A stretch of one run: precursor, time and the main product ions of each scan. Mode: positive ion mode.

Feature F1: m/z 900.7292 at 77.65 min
strong (>30%): 184.1005 601.5206 841.7678 883.9335
medium (5-30%): 464.4242 492.6901 599.6494 603.6307 629.6115 787.8157 796.3597 842.6603 882.2725 883.1221

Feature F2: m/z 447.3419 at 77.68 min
strong (>30%): 141.0758 289.1371 307.1694
medium (5-30%): 99.1388 148.9958 389.0144 429.4435
weak (<5%): 83.0795 167.0909 387.2369 430.3823

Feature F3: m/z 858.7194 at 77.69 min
strong (>30%): 183.9921
medium (5-30%): 185.1003
weak (<5%): 186.0944 594.4956 841.6509

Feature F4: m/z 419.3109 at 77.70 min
strong (>30%): 149.0213
medium (5-30%): 95.0843 121.0999 123.0782 135.0788 360.8362 361.1685
weak (<5%): 107.0842 123.1158 179.0237 205.9618 224.9747 275.9667 318.9632

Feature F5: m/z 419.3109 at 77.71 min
strong (>30%): 127.0480 275.1001 293.2260
medium (5-30%): 148.9428 359.1858 361.0823 401.2441 402.2762
weak (<5%): 360.1402 375.1229 376.2879 377.3253 387.2918

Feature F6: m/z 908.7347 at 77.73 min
strong (>30%): 184.0571 848.8940 849.7649
medium (5-30%): 283.1995 594.6038 607.7757 625.6429 703.8418 725.8151 796.8610 850.8560 867.0210 890.7334 891.7449

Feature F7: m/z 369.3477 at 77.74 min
strong (>30%): 109.0998 135.1150 147.1148 161.1303 327.0736 369.3473
medium (5-30%): 95.0844 121.0996 123.1153 149.1304 175.1457 215.1766 243.2074 259.2384

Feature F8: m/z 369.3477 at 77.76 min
strong (>30%): 135.0851 161.1079 203.1867 233.2058 243.2332 257.2032 287.2320 309.0054 327.2077 351.2077 352.2738
medium (5-30%): 189.1921 259.3171 311.1827

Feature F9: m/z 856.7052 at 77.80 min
strong (>30%): 184.0173
weak (<5%): 592.4713 616.6586 796.5017 797.7556 839.3253

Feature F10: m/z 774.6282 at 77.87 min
strong (>30%): 184.0065
medium (5-30%): 731.5873
weak (<5%): 185.1040 756.6364

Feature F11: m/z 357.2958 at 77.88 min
strong (>30%): 115.0375
medium (5-30%): 224.9761 273.9750 287.0031 296.9165 314.9225 332.9343
weak (<5%): 127.8410 135.1145 161.9945 269.0000 272.9087 297.0869 306.7700

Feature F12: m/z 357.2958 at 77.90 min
strong (>30%): 115.0590 245.1009 339.2585
medium (5-30%): 113.1033 132.9896 227.1376 265.2731 297.0436 299.2298 313.1080 315.1526 329.1221 340.1758
weak (<5%): 320.9978

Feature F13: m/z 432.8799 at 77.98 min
strong (>30%): 320.8636 322.8639
medium (5-30%): 208.9033 210.8528 318.9205 415.3013

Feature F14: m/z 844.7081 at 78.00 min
strong (>30%): 183.9877
medium (5-30%): 464.4294 720.6992 784.5175 785.4995 826.6941 827.8772
weak (<5%): 472.0789 661.6528 668.1411 788.8018 791.0167 809.9153 818.9333

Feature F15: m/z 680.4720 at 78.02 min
strong (>30%): 624.5232 661.9387 662.6370 663.5847
medium (5-30%): 359.2856 397.0455 568.4918 584.8088 608.4966 619.4694 620.6015 621.8999 623.4888 671.8879

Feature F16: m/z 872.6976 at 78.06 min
strong (>30%): 184.0065
medium (5-30%): 492.5381 575.5317 599.6035 601.5898 812.6589 813.6525 849.3296 854.8829 855.8666
weak (<5%): 608.5690 687.8253 716.5281 831.0243

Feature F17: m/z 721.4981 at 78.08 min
strong (>30%): 183.9995
medium (5-30%): 185.1025 551.6743 580.5319 660.7538 661.4446 677.2625 703.4104 704.4623
weak (<5%): 594.5641 633.4067 663.4165 664.4596 685.6173

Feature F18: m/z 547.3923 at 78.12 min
strong (>30%): 305.1222 435.3095 530.4341
medium (5-30%): 323.1610 487.2304 489.3721 529.4103
weak (<5%): 193.0317 417.3708 488.4878

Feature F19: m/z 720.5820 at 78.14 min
strong (>30%): 183.9904
medium (5-30%): 579.5641 701.9463 702.6150 703.6866
weak (<5%): 660.6250 685.6917

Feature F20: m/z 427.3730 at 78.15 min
strong (>30%): 101.0585 111.0427 129.0529
medium (5-30%): 109.0997 185.1147 312.9195
weak (<5%): 95.0844 147.0634 203.1257 224.9723 324.3239

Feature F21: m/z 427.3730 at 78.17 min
strong (>30%): 269.1654
medium (5-30%): 129.0339 287.1822 315.2226 367.0268 409.2819 410.2657
weak (<5%): 185.0923 369.1703

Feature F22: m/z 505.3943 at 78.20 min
strong (>30%): 444.8699 487.3749 488.3227 497.0461
medium (5-30%): 445.9317 447.1499 449.2406 462.1586 469.4489 473.3808 475.3253 477.4247 489.3801 496.2575

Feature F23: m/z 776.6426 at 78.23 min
strong (>30%): 184.0471
medium (5-30%): 745.4630 758.5160 759.4832
weak (<5%): 185.0276 492.2375 576.5841 635.7189 702.3038 716.0485 718.4741 747.0941 748.4941

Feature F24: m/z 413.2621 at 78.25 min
strong (>30%): 301.1352 395.3538
medium (5-30%): 129.0148 255.2134 269.2319 273.3214 353.2669 355.1388 371.2258 396.2231
weak (<5%): 171.0539 351.3568 385.3990 404.3904

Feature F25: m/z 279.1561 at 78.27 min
strong (>30%): 149.0214 201.0435 219.0522
medium (5-30%): 95.0843 107.0843 109.1001 121.0996 123.0789 123.1154 205.9709 206.9702 207.9713 218.9052 222.9736

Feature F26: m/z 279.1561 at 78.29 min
strong (>30%): 167.0050 205.0989 219.0945 261.1988
medium (5-30%): 135.0604 149.0510 179.1905 180.1110 195.2277 223.1828 233.2728 235.1834 251.0847 262.0042

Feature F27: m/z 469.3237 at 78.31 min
strong (>30%): 329.0513 409.1875 410.1691 451.3126 452.3134
medium (5-30%): 213.1350 337.0428 342.0778 351.1733 359.0493 384.1432 411.1554 430.8380 439.4377

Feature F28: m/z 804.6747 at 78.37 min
strong (>30%): 184.0054
medium (5-30%): 591.4742 745.4738 786.5675 787.7068

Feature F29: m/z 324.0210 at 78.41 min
strong (>30%): 263.9394 264.9418
medium (5-30%): 305.3198 306.2278
weak (<5%): 278.1816 307.1931

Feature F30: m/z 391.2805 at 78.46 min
strong (>30%): 148.9323 279.1083
medium (5-30%): 71.0906 113.0772 167.0743 261.1055 373.1942

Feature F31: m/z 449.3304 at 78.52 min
strong (>30%): 389.3013 391.0945 431.3354
medium (5-30%): 141.1436 179.0623 291.2310 309.3619 393.2751 404.3051 406.0959 408.3689 413.3486 432.2537 433.0731

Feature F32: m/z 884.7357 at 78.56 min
strong (>30%): 183.9805
medium (5-30%): 824.2386 825.1487 866.2039 866.8978 867.6040
weak (<5%): 185.0020 508.3908 697.7716 701.6917 799.8423

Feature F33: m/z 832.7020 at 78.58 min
strong (>30%): 184.0223
medium (5-30%): 185.1393 773.5132 814.9325
weak (<5%): 774.6718 815.7777

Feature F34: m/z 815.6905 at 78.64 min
strong (>30%): 184.0684 797.7340 798.6089
medium (5-30%): 573.3746 723.2585 746.5350 754.6448 755.6724 756.3983 757.7561 772.5541 774.2727 779.6088 783.5419

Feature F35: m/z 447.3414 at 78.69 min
strong (>30%): 141.1137 289.2199 307.2257
medium (5-30%): 149.0400 387.3384 389.0641 429.3496 430.3683 431.4048
weak (<5%): 268.2259 331.3257 388.1307

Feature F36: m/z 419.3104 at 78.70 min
strong (>30%): 149.0215
medium (5-30%): 109.1002 123.1157 135.0787 275.9673 318.9649 360.8350 361.1692 401.2414
weak (<5%): 95.0845 117.0682 129.0725 179.0243 222.9740

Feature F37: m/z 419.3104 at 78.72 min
strong (>30%): 127.1099 275.0533 293.1341
medium (5-30%): 85.0464 148.9678 359.2057 401.4280 402.3640
weak (<5%): 361.2025

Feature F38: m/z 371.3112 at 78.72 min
strong (>30%): 101.0586 111.0427 129.0529 195.0334
medium (5-30%): 106.0850 116.9664 133.0841 147.0632 268.2597 285.0056 285.9024 328.8945 329.0027 355.0650

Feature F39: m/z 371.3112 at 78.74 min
strong (>30%): 241.1628 259.1590
medium (5-30%): 129.0295 147.0404 311.1540 353.2829 355.0113

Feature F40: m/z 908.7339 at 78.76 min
strong (>30%): 848.7260 849.7689
medium (5-30%): 184.0352 523.5861 607.8268 626.4882 725.7990 826.4456 847.6729 850.6095 851.2821 890.1558 891.0542 891.6906

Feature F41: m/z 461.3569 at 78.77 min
strong (>30%): 149.0213 222.9737
medium (5-30%): 95.0841 97.1002 109.0996 123.1157 137.9987 161.9973 179.0239 207.9633 223.9755 224.9764 403.2242 459.1799

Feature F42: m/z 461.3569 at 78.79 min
strong (>30%): 289.1213 303.1818 401.2589 403.1993 443.2575 444.1970
medium (5-30%): 141.1108 155.0638 307.1768 321.1562 404.2641 405.2024 419.4176 425.2822

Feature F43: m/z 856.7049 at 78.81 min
strong (>30%): 183.9568
medium (5-30%): 797.7932 839.1689
weak (<5%): 588.3748 796.6798

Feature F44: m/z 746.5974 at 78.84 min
strong (>30%): 184.0158
medium (5-30%): 547.4241 605.6226 729.6239
weak (<5%): 703.6556

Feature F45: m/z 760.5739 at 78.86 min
strong (>30%): 183.9871
medium (5-30%): 547.3035 742.3862 743.4402
weak (<5%): 281.0786 505.2855 700.3853 702.2606

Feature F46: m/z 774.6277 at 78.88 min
strong (>30%): 184.0329
medium (5-30%): 731.5707 756.7865 757.7938
weak (<5%): 633.5453 730.3368

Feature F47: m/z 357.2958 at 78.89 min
strong (>30%): 115.0375
medium (5-30%): 109.0998 133.0478 209.0782 266.9960 269.0030 273.9726 287.0047 296.2943 296.9169 314.9223 332.9292 357.2927
weak (<5%): 95.0854

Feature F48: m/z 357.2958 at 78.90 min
strong (>30%): 115.0179 133.0877 227.1722 245.1794 297.0728 339.1173
medium (5-30%): 113.1445 255.1527 283.2383 295.2762 311.3027 315.1907 321.2063 340.1826

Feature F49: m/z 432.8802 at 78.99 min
strong (>30%): 320.9177 322.9168
medium (5-30%): 208.9382 210.9979 318.9445 415.2873
weak (<5%): 414.4210

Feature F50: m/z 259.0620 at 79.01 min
strong (>30%): 199.2411 217.2258 241.0839 242.1725
medium (5-30%): 143.0541 173.2003 175.1429 189.1800 201.1143 202.0893 213.2384 218.0521 227.2018 231.2298

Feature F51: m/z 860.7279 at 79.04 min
strong (>30%): 183.9959
medium (5-30%): 185.0356 186.1083 561.5672 575.6273 601.5192 604.1152 746.1106 800.7076 802.0496 824.2410 825.6571 842.5913 843.6545

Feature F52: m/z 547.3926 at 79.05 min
strong (>30%): 305.1342
medium (5-30%): 133.0843 193.0104 263.0150
weak (<5%): 165.0884 292.2312

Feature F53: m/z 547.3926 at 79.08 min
strong (>30%): 305.0832 435.2500 530.3998
medium (5-30%): 323.2338 416.9812 487.2850 489.2391 529.4615
weak (<5%): 193.0370 488.3510 528.7227 538.6024

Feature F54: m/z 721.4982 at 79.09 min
strong (>30%): 184.0453
medium (5-30%): 185.1039 661.4110 663.2505 677.2515 685.6677 703.3531 704.3973
weak (<5%): 465.3781 594.4230

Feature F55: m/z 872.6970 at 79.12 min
strong (>30%): 184.0229
medium (5-30%): 464.3076 492.3429 575.4899 599.7114 687.7638 812.6204 813.6516 847.0231 854.7305 855.5413
weak (<5%): 577.6520 608.5197 836.4229

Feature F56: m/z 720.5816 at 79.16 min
strong (>30%): 184.0539
medium (5-30%): 661.9360 684.9717 702.4445
weak (<5%): 537.5209 594.4805 660.1123 674.3149 703.3790

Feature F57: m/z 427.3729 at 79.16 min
strong (>30%): 101.0585 111.0427 129.0530
medium (5-30%): 95.0844 147.0637 185.1147 312.9194
weak (<5%): 139.1096 203.1260 234.1106 300.9494 324.3213

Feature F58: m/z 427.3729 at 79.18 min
strong (>30%): 269.1342
medium (5-30%): 128.9784 287.1574 315.2009 367.0414 409.3657 410.2628
weak (<5%): 111.0601 185.1527 297.2769

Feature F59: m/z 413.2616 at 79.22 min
strong (>30%): 301.0927 413.2670
medium (5-30%): 254.9393 269.1443 353.1126 355.1562 371.2217 395.3612
weak (<5%): 211.1231 273.1583 354.3566 374.4295 377.0391 396.1618

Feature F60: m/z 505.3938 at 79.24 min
strong (>30%): 445.1774 447.1914 487.4236 488.2990
medium (5-30%): 185.0901 375.3548 411.3700 429.4391 446.1459 448.3118 461.3201 469.4974 489.0452 496.8404

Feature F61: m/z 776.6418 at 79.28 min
strong (>30%): 184.0402
medium (5-30%): 185.0232 390.3068 392.3068 591.5012 594.3773 733.6023 758.8813 759.6172
weak (<5%): 526.4480 573.4243 675.6963 732.6412 740.5240

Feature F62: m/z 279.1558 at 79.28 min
strong (>30%): 95.0845 121.0998 149.0214 201.0437 219.0395
medium (5-30%): 109.1000 123.0785 123.1152 205.9696 206.9715 207.9718 218.9048 222.9729 261.2164

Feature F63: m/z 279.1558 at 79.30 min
strong (>30%): 205.1104 219.1972 261.2034
medium (5-30%): 95.0871 149.0320 163.1873 167.1201 170.1079 203.1074 220.1923 223.2839 233.1921 237.1111 262.1569

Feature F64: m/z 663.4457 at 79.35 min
strong (>30%): 495.2594 551.3206
medium (5-30%): 439.1974 607.3822

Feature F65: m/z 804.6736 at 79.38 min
strong (>30%): 184.0273
medium (5-30%): 591.6979 786.6633 787.6704 804.6644
weak (<5%): 566.5601 621.6278 745.6754 774.8608

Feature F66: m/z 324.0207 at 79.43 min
strong (>30%): 263.9823 265.0082
medium (5-30%): 282.2090 305.2212 306.2672 307.1255
weak (<5%): 265.9535 280.2170 287.2230

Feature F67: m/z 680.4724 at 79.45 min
strong (>30%): 620.4752 624.4345 662.5482 663.5198
medium (5-30%): 311.3847 550.4058 556.8531 603.5280 621.3199 622.0435 623.1548 627.7650 661.6653 671.6555

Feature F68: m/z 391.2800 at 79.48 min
strong (>30%): 148.9840 279.1229
medium (5-30%): 113.0801 166.9609 261.0172 373.2822

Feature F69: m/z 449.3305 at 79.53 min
strong (>30%): 137.9988 179.0244 224.9752 264.9802 266.0031 266.9818 304.9402 391.2224
medium (5-30%): 109.1002 206.9641 207.9649 260.0677 263.9976 362.2186

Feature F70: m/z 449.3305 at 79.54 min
strong (>30%): 389.0723 431.3489
medium (5-30%): 141.1873 179.0470 290.2708 291.2094 309.2744 379.3775 390.3787 391.0989 405.3101 407.2563 417.4375 432.1711

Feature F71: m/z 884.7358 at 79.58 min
strong (>30%): 184.0284
medium (5-30%): 825.8821 867.5576
weak (<5%): 824.7574 866.2948

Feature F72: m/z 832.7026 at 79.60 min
strong (>30%): 183.9966
medium (5-30%): 185.0455

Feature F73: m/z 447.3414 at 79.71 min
strong (>30%): 141.0392 289.1465 307.2184
medium (5-30%): 387.2969 389.1260 429.2684 430.3804
weak (<5%): 149.0146

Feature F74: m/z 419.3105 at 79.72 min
strong (>30%): 149.0213
medium (5-30%): 95.0845 109.1000 117.0684 123.0786 135.0787 222.9714 318.9638 360.8337 361.1681
weak (<5%): 121.9719 207.9722 361.0052 382.0904

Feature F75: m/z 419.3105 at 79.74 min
strong (>30%): 127.1419 275.0954 293.2223 401.2922
medium (5-30%): 85.0988 149.0464 359.2092 361.2175 377.1208 402.3320
weak (<5%): 363.2051 373.4018 375.2401 378.2738

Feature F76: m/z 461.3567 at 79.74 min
strong (>30%): 149.0216 222.9736
medium (5-30%): 95.0846 97.1002 109.1003 111.1154 137.9987 161.9997 179.0242 223.9750 224.9756 403.2242 459.1853 461.3611

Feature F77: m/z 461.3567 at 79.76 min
strong (>30%): 141.1107 289.2163 303.1769 401.1599 403.2892 443.3149
medium (5-30%): 155.0573 321.2435 429.4170 431.1794 433.2287 444.3830 452.7736 459.3114

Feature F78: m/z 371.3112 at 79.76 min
strong (>30%): 101.0586 111.0427 116.9665 129.0531 195.0335
medium (5-30%): 106.0848 109.0999 133.0840 147.0631 268.2605 268.9448 285.0056 285.9021 329.0795

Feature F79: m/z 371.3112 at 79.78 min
strong (>30%): 259.1366 355.0999
medium (5-30%): 128.9983 146.9999 241.1905 311.0486 353.2450 354.2068
weak (<5%): 110.9939 268.3211 313.1336 329.0265 362.1269

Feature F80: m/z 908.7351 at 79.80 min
strong (>30%): 183.9985 848.5151 849.6654
medium (5-30%): 607.6893 625.4442 626.5720 635.5365 649.7301 725.6237 819.8367 850.5605 876.8451 890.9408 892.1866

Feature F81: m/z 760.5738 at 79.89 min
strong (>30%): 183.9835
medium (5-30%): 547.4158 742.7070 743.6228
weak (<5%): 280.9893 504.1528 700.6025 702.2200

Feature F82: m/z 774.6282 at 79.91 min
strong (>30%): 184.0165
medium (5-30%): 633.8131 731.6606 738.3875 746.7783 756.5538 757.8971
weak (<5%): 339.3881 692.8273 714.5537 715.4463 751.0431 758.9961 765.4581

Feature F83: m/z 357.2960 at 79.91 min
strong (>30%): 115.0375
medium (5-30%): 135.1164 224.9782 273.9733 285.0076 286.0042 287.0033 296.9178 314.9221 332.9321 339.2253 357.2907
weak (<5%): 296.2896 315.9205

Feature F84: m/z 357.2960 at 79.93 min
strong (>30%): 115.0773 245.1199 339.3403
medium (5-30%): 113.0853 132.9546 227.1234 265.2822 297.0125 299.2324 314.3026 325.2218 340.1934 348.7604
weak (<5%): 283.1887

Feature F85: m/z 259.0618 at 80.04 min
strong (>30%): 217.0650 241.1921
medium (5-30%): 147.1227 157.0655 199.1643 200.0566 201.1527 213.2014 215.2376 216.1043 227.1752 231.2086 240.1881 242.1558

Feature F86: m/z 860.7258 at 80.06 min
strong (>30%): 184.0604 185.0524
medium (5-30%): 186.0165 575.6378 630.0533 675.6519 800.5378 801.6171 802.7526 816.9309 818.2584 819.2579 842.5928 843.5164

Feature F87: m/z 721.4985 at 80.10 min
strong (>30%): 184.0180 703.6821
medium (5-30%): 185.0739 595.4542 661.3661 662.6519 663.4116 685.5391 689.9938 702.8699
weak (<5%): 430.1300 437.0899 575.4990 659.5039

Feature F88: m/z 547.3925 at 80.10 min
strong (>30%): 305.1343
medium (5-30%): 133.0842 193.0103 263.0160
weak (<5%): 292.2338 467.2112

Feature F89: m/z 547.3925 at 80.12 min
strong (>30%): 305.1310 435.2650 530.4092
medium (5-30%): 323.0901 417.3192 487.2086 489.2275 529.4697
weak (<5%): 434.3573 531.1231 538.6317

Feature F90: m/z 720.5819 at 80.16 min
strong (>30%): 183.9801
medium (5-30%): 579.5885 702.5018 703.5101
weak (<5%): 532.4119 593.4545 635.5018 660.2246 685.5187

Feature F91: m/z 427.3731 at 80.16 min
strong (>30%): 101.0585 111.0427 129.0530
medium (5-30%): 207.9648 224.9749 300.9512 312.9179
weak (<5%): 95.0844 109.0999 121.0990 139.1093 185.1149 234.1093 334.0753

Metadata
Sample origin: Homo sapiens
Acquired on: LTQ Orbitrap Velos
Strain: Calu-3
Extract: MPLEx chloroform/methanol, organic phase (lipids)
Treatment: mock infection
Material: cultured lung cells, lipid extract
Time: 7 h
Method: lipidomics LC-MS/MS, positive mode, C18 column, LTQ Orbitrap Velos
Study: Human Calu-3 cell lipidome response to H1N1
